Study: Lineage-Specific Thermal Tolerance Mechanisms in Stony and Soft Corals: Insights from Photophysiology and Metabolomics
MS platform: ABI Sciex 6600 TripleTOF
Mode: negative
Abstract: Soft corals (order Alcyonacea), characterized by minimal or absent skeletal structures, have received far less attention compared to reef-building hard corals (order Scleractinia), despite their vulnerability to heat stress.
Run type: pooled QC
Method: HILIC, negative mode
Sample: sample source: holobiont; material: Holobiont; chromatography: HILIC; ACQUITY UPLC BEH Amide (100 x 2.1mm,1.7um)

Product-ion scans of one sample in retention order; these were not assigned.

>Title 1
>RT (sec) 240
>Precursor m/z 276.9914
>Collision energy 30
m/z (Th)  Relative
158.957   100
$$$$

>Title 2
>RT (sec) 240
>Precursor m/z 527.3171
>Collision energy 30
m/z (Th)  Relative
527.316   100
$$$$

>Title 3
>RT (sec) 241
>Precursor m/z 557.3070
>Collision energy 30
m/z (Th)  Relative
332.971   100
377.243   32
$$$$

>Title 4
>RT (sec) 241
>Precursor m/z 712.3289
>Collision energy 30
m/z (Th)  Relative
712.335   100
668.304   4
151.008   1
$$$$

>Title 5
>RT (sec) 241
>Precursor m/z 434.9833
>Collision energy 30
m/z (Th)  Relative
374.951   100
152.995   35
161.023   31
390.807   30
356.932   23
274.926   20
334.903   17
310.018   16
135.010   11
213.099   9
334.967   6
258.977   5
233.008   5
170.093   4
$$$$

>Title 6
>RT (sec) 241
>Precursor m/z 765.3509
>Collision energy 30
m/z (Th)  Relative
307.192   100
415.145   79
705.335   77
397.138   38
705.306   12
124.004   5
417.148   5
151.010   4
$$$$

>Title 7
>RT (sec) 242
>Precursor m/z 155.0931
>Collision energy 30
m/z (Th)  Relative
59.014    100
76.971    3
$$$$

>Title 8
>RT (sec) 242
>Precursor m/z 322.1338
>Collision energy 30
m/z (Th)  Relative
58.997    100
$$$$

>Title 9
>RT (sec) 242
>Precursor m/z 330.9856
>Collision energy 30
m/z (Th)  Relative
258.924   100
248.976   56
252.931   42
59.013    27
61.988    14
$$$$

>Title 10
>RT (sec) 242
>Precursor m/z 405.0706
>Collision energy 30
m/z (Th)  Relative
405.072   100
225.003   35
315.042   27
256.112   19
142.995   18
240.904   16
375.172   11
369.188   11
361.144   11
343.209   11
127.051   8
196.055   8
241.079   7
61.988    3
260.155   2
$$$$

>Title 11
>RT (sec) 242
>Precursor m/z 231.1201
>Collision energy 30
m/z (Th)  Relative
61.988    100
$$$$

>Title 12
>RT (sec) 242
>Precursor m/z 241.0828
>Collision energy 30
m/z (Th)  Relative
158.961   100
114.971   71
59.016    64
156.938   44
61.988    38
115.027   28
41.998    26
159.023   22
99.947    18
$$$$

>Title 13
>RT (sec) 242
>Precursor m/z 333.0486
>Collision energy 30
m/z (Th)  Relative
333.048   100
174.993   22
272.957   14
314.967   12
241.005   12
217.000   11
173.020   11
96.960    10
59.015    8
254.948   6
296.949   4
130.997   4
217.015   4
156.980   3
270.868   3
230.957   3
150.962   2
138.977   2
150.971   2
80.967    2
212.938   1
61.993    1
$$$$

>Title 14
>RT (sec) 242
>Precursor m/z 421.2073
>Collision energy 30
m/z (Th)  Relative
377.180   100
220.111   41
228.102   16
146.058   14
74.024    9
421.205   9
259.142   7
59.014    5
$$$$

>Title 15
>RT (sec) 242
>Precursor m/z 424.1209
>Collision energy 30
m/z (Th)  Relative
275.106   100
309.093   51
146.080   13
145.044   11
128.017   10
101.999   9
277.123   8
309.114   7
243.145   6
102.013   5
143.854   4
59.013    4
192.033   3
$$$$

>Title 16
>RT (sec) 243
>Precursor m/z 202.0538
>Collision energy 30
m/z (Th)  Relative
59.016    100
60.017    13
$$$$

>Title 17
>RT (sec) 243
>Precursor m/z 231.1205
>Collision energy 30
m/z (Th)  Relative
61.988    100
$$$$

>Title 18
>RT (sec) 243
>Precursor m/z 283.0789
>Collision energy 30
m/z (Th)  Relative
61.989    100
$$$$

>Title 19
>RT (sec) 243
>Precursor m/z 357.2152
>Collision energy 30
m/z (Th)  Relative
59.016    100
61.986    55
133.053   40
88.041    16
$$$$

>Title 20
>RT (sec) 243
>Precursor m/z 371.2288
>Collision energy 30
m/z (Th)  Relative
327.246   100
59.013    89
254.153   88
116.068   71
256.206   53
130.089   50
256.194   27
$$$$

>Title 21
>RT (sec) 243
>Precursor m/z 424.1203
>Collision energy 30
m/z (Th)  Relative
275.108   100
309.098   81
129.016   27
176.041   22
102.004   10
191.023   7
64.954    4
$$$$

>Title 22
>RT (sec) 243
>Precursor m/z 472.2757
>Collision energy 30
m/z (Th)  Relative
428.246   100
186.124   30
61.993    4
428.287   3
$$$$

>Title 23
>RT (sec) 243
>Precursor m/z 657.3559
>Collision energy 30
m/z (Th)  Relative
61.990    100
594.358   72
411.272   6
657.347   5
$$$$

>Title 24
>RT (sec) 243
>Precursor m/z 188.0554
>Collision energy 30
m/z (Th)  Relative
99.930    100
$$$$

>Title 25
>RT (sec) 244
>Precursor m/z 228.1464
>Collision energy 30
m/z (Th)  Relative
59.014    100
$$$$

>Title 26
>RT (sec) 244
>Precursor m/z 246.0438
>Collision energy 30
m/z (Th)  Relative
94.067    100
$$$$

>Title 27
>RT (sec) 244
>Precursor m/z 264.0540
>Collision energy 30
m/z (Th)  Relative
61.989    100
$$$$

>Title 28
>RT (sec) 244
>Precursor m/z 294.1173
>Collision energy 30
m/z (Th)  Relative
61.988    100
$$$$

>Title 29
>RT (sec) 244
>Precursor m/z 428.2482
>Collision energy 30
m/z (Th)  Relative
411.222   100
$$$$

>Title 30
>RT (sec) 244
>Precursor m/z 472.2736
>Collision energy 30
m/z (Th)  Relative
428.245   100
271.188   5
$$$$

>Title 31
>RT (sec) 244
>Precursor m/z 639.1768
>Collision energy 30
m/z (Th)  Relative
492.192   100
580.163   43
$$$$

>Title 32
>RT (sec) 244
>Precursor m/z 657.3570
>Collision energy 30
m/z (Th)  Relative
61.988    100
594.369   58
$$$$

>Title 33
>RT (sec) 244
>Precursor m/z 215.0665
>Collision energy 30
m/z (Th)  Relative
84.045    100
130.950   62
59.014    56
100.040   55
74.027    16
$$$$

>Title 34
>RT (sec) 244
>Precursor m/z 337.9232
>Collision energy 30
m/z (Th)  Relative
248.978   100
116.928   38
$$$$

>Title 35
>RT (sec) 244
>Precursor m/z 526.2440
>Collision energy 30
m/z (Th)  Relative
439.264   100
61.989    31
124.985   19
$$$$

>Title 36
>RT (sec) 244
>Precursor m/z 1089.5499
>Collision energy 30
m/z (Th)  Relative
1089.566  100
1089.534  42
1089.614  16
1089.498  16
1089.709  11
$$$$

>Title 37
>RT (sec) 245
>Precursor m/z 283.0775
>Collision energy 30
m/z (Th)  Relative
61.989    100
$$$$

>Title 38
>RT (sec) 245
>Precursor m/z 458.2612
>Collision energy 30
m/z (Th)  Relative
414.238   100
458.258   87
380.177   42
428.244   42
130.062   19
397.198   10
397.215   10
59.014    5
200.050   3
$$$$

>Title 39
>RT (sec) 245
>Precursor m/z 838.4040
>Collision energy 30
m/z (Th)  Relative
838.407   100
794.365   17
$$$$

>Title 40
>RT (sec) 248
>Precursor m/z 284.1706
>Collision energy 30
m/z (Th)  Relative
61.989    100
59.013    5
$$$$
